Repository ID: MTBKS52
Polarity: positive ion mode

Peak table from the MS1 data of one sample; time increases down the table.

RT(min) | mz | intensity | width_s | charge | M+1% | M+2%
8.30 | 154.990 | 3.5e1 | 5 | - | - | -
8.30 | 115.968 | 2.3e1 | 11 | - | - | -
8.30 | 114.972 | 1.3e1 | 7 | - | - | -
8.30 | 155.981 | 6.1e0 | 3 | - | - | -
8.32 | 241.886 | 2.0e1 | 10 | - | - | -
8.34 | 111.985 | 2.6e1 | 5 | - | - | -
8.35 | 139.989 | 2.5e1 | 3 | - | - | -
8.35 | 149.137 | 6.1e0 | 5 | - | - | -
8.35 | 228.195 | 1.5e1 | 4 | - | - | -
8.37 | 636.219 | 8.1e0 | 4 | - | - | -
8.38 | 147.965 | 6.1e0 | 4 | - | - | -
8.39 | 100.510 | 2.6e1 | 9 | - | - | -
8.41 | 111.981 | 2.4e1 | 3 | - | - | -
8.42 | 303.890 | 1.5e1 | 10 | - | - | -
8.42 | 112.516 | 1.1e1 | 14 | - | - | -
8.42 | 144.988 | 6.1e0 | 4 | - | - | -
8.42 | 242.883 | 5.1e0 | 4 | - | - | -
8.45 | 184.984 | 2.5e1 | 7 | - | - | -
8.45 | 169.980 | 2.1e1 | 21 | - | - | -
8.45 | 117.935 | 1.0e1 | 3 | - | - | -
8.45 | 153.016 | 9.8e0 | 5 | - | - | -
8.46 | 271.195 | 9.1e0 | 4 | - | - | -
8.48 | 111.520 | 1.6e1 | 7 | - | - | -
8.48 | 165.995 | 6.1e0 | 5 | - | - | -
8.48 | 142.997 | 5.8e0 | 5 | - | - | -
8.49 | 112.961 | 1.8e1 | 5 | - | - | -
8.51 | 114.974 | 8.6e0 | 7 | - | - | -
8.52 | 115.968 | 2.5e1 | 3 | - | - | -
8.53 | 111.988 | 1.8e1 | 8 | - | - | -
8.55 | 159.970 | 2.4e1 | 2 | - | - | -
8.56 | 126.961 | 9.1e0 | 6 | - | - | -
8.57 | 143.963 | 2.0e1 | 5 | - | - | -
8.57 | 114.970 | 9.1e0 | 5 | - | - | -
8.57 | 127.964 | 5.1e0 | 5 | - | - | -
8.57 | 155.981 | 9.1e0 | 5 | - | - | -
8.60 | 113.018 | 9.1e0 | 17 | - | - | -
8.62 | 265.106 | 2.0e1 | 6 | - | - | -
8.62 | 171.994 | 1.9e1 | 13 | - | - | -
8.63 | 158.008 | 1.7e1 | 3 | - | - | -
8.65 | 139.985 | 2.4e1 | 5 | - | - | -
8.65 | 111.985 | 2.3e1 | 9 | - | - | -
8.65 | 236.941 | 8.1e0 | 5 | - | - | -
8.66 | 139.992 | 2.3e1 | 10 | - | - | -
8.66 | 111.520 | 1.7e1 | 9 | - | - | -
8.66 | 114.973 | 1.0e1 | 5 | - | - | -
8.66 | 140.960 | 6.1e0 | 4 | - | - | -
8.66 | 102.031 | 5.1e0 | 5 | - | - | -
8.68 | 110.020 | 3.1e1 | 30 | - | - | -
8.68 | 112.523 | 1.4e1 | 4 | - | - | -
8.68 | 140.995 | 1.3e1 | 7 | - | - | -
8.68 | 112.518 | 1.2e1 | 6 | - | - | -
8.68 | 167.979 | 5.1e0 | 5 | - | - | -
8.70 | 143.963 | 1.9e1 | 8 | - | - | -
8.72 | 236.938 | 6.1e0 | 4 | - | - | -
8.73 | 241.887 | 2.4e1 | 19 | - | - | -
8.73 | 126.963 | 5.2e0 | 7 | - | - | -
8.73 | 102.093 | 5.1e0 | 5 | - | - | -
8.74 | 139.989 | 3.2e1 | 7 | - | - | -
8.74 | 145.927 | 1.1e1 | 4 | - | - | -
8.75 | 114.974 | 1.1e1 | 2 | - | - | -
8.77 | 154.993 | 1.6e1 | 2 | - | - | -
8.78 | 115.968 | 2.9e1 | 8 | 1 | 14 | -
8.79 | 111.523 | 2.0e1 | 9 | - | - | -
8.81 | 169.981 | 2.1e1 | 5 | - | - | -
8.82 | 142.972 | 1.0e1 | 3 | - | - | -
8.82 | 275.212 | 8.1e0 | 7 | - | - | -
8.83 | 149.958 | 9.1e0 | 5 | - | - | -
8.85 | 158.002 | 1.6e1 | 8 | - | - | -
8.89 | 112.521 | 1.0e1 | 7 | - | - | -
8.90 | 112.960 | 2.2e1 | 7 | - | - | -
8.90 | 184.982 | 1.8e1 | 5 | - | - | -
8.90 | 171.996 | 1.6e1 | 4 | - | - | -
8.90 | 117.961 | 1.6e1 | 6 | - | - | -
8.90 | 156.967 | 1.6e1 | 6 | - | - | -
8.91 | 113.019 | 8.1e0 | 5 | - | - | -
8.91 | 137.989 | 8.1e0 | 4 | - | - | -
8.92 | 130.012 | 1.2e1 | 5 | - | - | -
8.92 | 165.989 | 1.2e1 | 5 | - | - | -
8.93 | 182.989 | 2.4e1 | 3 | - | - | -
8.94 | 157.999 | 1.4e1 | 4 | - | - | -
8.95 | 100.010 | 6.1e0 | 5 | - | - | -
8.96 | 241.883 | 2.4e1 | 5 | - | - | -
8.96 | 139.989 | 2.2e1 | 10 | - | - | -
8.96 | 111.986 | 2.4e1 | 5 | - | - | -
8.96 | 139.994 | 2.4e1 | 4 | - | - | -
8.97 | 143.960 | 1.4e1 | 4 | - | - | -
8.97 | 102.009 | 9.1e0 | 4 | - | - | -
8.98 | 101.074 | 7.1e0 | 6 | - | - | -
8.98 | 117.935 | 7.1e0 | 2 | - | - | -
8.98 | 455.217 | 5.8e0 | 4 | - | - | -
8.99 | 489.107 | 2.8e1 | 4 | - | - | -
8.99 | 390.194 | 8.1e0 | 3 | - | - | -
9.00 | 487.107 | 4.3e1 | 9 | - | - | -
9.00 | 475.251 | 3.4e1 | 5 | - | - | -
9.00 | 323.047 | 2.3e1 | 7 | - | - | -
9.00 | 158.003 | 9.1e0 | 3 | - | - | -
9.01 | 419.234 | 3.2e1 | 4 | - | - | -
9.01 | 827.278 | 2.1e1 | 8 | - | - | -
9.01 | 795.343 | 4.1e1 | 6 | - | - | -
9.01 | 281.107 | 4.0e1 | 9 | - | - | -
9.01 | 826.256 | 2.8e1 | 4 | - | - | -
9.01 | 147.067 | 1.8e1 | 4 | - | - | -
9.02 | 102.092 | 1.1e1 | 7 | - | - | -
9.02 | 482.088 | 9.2e0 | 5 | - | - | -
9.03 | 127.039 | 9.1e0 | 4 | - | - | -
9.03 | 322.037 | 7.6e0 | 5 | - | - | -
9.03 | 303.873 | 6.1e0 | 4 | - | - | -
9.04 | 425.149 | 2.7e1 | 7 | - | - | -
9.04 | 491.103 | 1.8e1 | 4 | - | - | -
9.05 | 112.963 | 1.7e1 | 14 | - | - | -
9.05 | 829.264 | 9.1e0 | 5 | - | - | -
9.06 | 366.040 | 2.6e1 | 4 | - | - | -
9.06 | 222.055 | 1.7e1 | 9 | - | - | -
9.07 | 144.988 | 8.1e0 | 7 | - | - | -
9.07 | 155.981 | 6.1e0 | 3 | - | - | -
9.07 | 169.983 | 2.0e1 | 5 | - | - | -
9.07 | 125.962 | 6.1e0 | 5 | - | - | -
9.07 | 137.988 | 6.1e0 | 6 | - | - | -
9.08 | 475.261 | 3.5e1 | 5 | - | - | -
9.08 | 488.261 | 3.4e1 | 4 | - | - | -
9.08 | 410.174 | 2.7e1 | 6 | - | - | -
9.08 | 241.884 | 2.2e1 | 6 | - | - | -
9.08 | 106.074 | 1.7e1 | 8 | - | - | -
9.08 | 268.128 | 1.1e1 | 5 | - | - | -
9.09 | 193.086 | 6.1e0 | 4 | - | - | -
9.09 | 165.985 | 6.1e0 | 5 | - | - | -
9.10 | 427.133 | 8.0e0 | 6 | - | - | -
9.11 | 145.933 | 1.3e1 | 5 | - | - | -
9.11 | 122.073 | 1.2e1 | 3 | - | - | -
9.11 | 295.087 | 8.0e0 | 4 | - | - | -
9.11 | 102.013 | 5.1e0 | 3 | - | - | -
9.12 | 221.054 | 1.0e1 | 5 | - | - | -
9.13 | 249.108 | 6.1e0 | 4 | - | - | -
9.14 | 489.121 | 2.4e1 | 3 | - | - | -
9.14 | 111.520 | 1.4e1 | 9 | - | - | -
9.14 | 102.090 | 1.0e1 | 5 | - | - | -
9.15 | 119.050 | 9.1e0 | 2 | - | - | -
9.16 | 247.003 | 9.0e0 | 4 | - | - | -
9.17 | 303.893 | 9.8e0 | 3 | - | - | -
9.18 | 488.270 | 2.5e1 | 2 | - | - | -
9.18 | 390.195 | 9.1e0 | 2 | - | - | -
9.18 | 111.983 | 2.8e1 | 7 | - | - | -
9.18 | 258.891 | 1.3e1 | 6 | - | - | -
9.18 | 112.519 | 1.1e1 | 5 | - | - | -
9.18 | 482.107 | 7.1e0 | 4 | - | - | -
9.19 | 419.232 | 3.4e1 | 3 | - | - | -
9.19 | 155.979 | 8.1e0 | 6 | - | - | -
9.20 | 241.892 | 2.5e1 | 5 | - | - | -
9.20 | 425.143 | 2.2e1 | 4 | - | - | -
9.20 | 405.216 | 2.0e1 | 7 | - | - | -
9.20 | 165.993 | 8.1e0 | 8 | - | - | -
9.21 | 129.056 | 1.0e1 | 3 | - | - | -
9.22 | 126.959 | 1.1e1 | 2 | - | - | -
9.23 | 366.040 | 2.1e1 | 4 | - | - | -
9.23 | 487.101 | 2.0e1 | 5 | - | - | -
9.23 | 489.104 | 1.6e1 | 6 | - | - | -
9.23 | 323.046 | 1.3e1 | 4 | - | - | -
9.23 | 790.387 | 2.9e1 | 6 | - | - | -
9.23 | 143.958 | 1.9e1 | 5 | - | - | -
9.23 | 113.012 | 9.3e0 | 3 | - | - | -
9.23 | 149.943 | 7.1e0 | 5 | - | - | -
9.23 | 144.989 | 7.1e0 | 5 | - | - | -
9.24 | 101.072 | 7.1e0 | 9 | - | - | -
9.24 | 110.519 | 6.1e0 | 4 | - | - | -
9.25 | 419.226 | 2.3e1 | 6 | - | - | -
9.25 | 182.982 | 1.8e1 | 14 | - | - | -
9.25 | 440.097 | 1.4e1 | 3 | - | - | -
9.26 | 486.105 | 4.6e1 | 7 | - | - | -
9.26 | 156.972 | 2.1e1 | 6 | - | - | -
9.26 | 410.166 | 2.0e1 | 4 | - | - | -
9.26 | 290.024 | 5.1e0 | 5 | - | - | -
9.27 | 433.244 | 1.8e1 | 3 | - | - | -
9.27 | 144.989 | 7.1e0 | 5 | - | - | -
9.28 | 169.978 | 1.8e1 | 5 | - | - | -
9.28 | 112.962 | 1.2e1 | 3 | - | - | -
9.28 | 127.966 | 5.1e0 | 5 | - | - | -
9.29 | 154.995 | 2.2e1 | 7 | - | - | -
9.30 | 201.017 | 8.1e0 | 5 | - | - | -
9.31 | 126.977 | 5.1e0 | 3 | - | - | -
9.32 | 100.509 | 2.9e1 | 9 | - | - | -
9.33 | 158.003 | 1.8e1 | 9 | - | - | -
9.33 | 169.983 | 1.7e1 | 9 | - | - | -
9.33 | 199.995 | 6.5e0 | 6 | - | - | -
9.34 | 142.961 | 1.3e1 | 3 | - | - | -
9.34 | 100.013 | 9.1e0 | 6 | - | - | -
9.35 | 114.969 | 1.0e1 | 5 | - | - | -
9.35 | 140.961 | 7.2e0 | 5 | - | - | -
9.35 | 130.009 | 7.1e0 | 4 | - | - | -
9.36 | 127.976 | 5.1e0 | 3 | - | - | -
9.37 | 143.965 | 1.8e1 | 8 | - | - | -
9.37 | 288.287 | 7.9e0 | 4 | - | - | -
9.38 | 316.280 | 1.1e1 | 6 | - | - | -
9.39 | 171.992 | 1.1e1 | 6 | - | - | -
9.40 | 110.519 | 6.0e0 | 4 | - | - | -
9.40 | 102.089 | 5.1e0 | 3 | - | - | -
9.42 | 140.996 | 1.3e1 | 13 | - | - | -
9.43 | 169.979 | 2.2e1 | 14 | - | - | -
9.43 | 156.969 | 1.6e1 | 5 | - | - | -
9.43 | 153.992 | 8.1e0 | 2 | - | - | -
9.44 | 258.894 | 2.4e1 | 4 | - | - | -
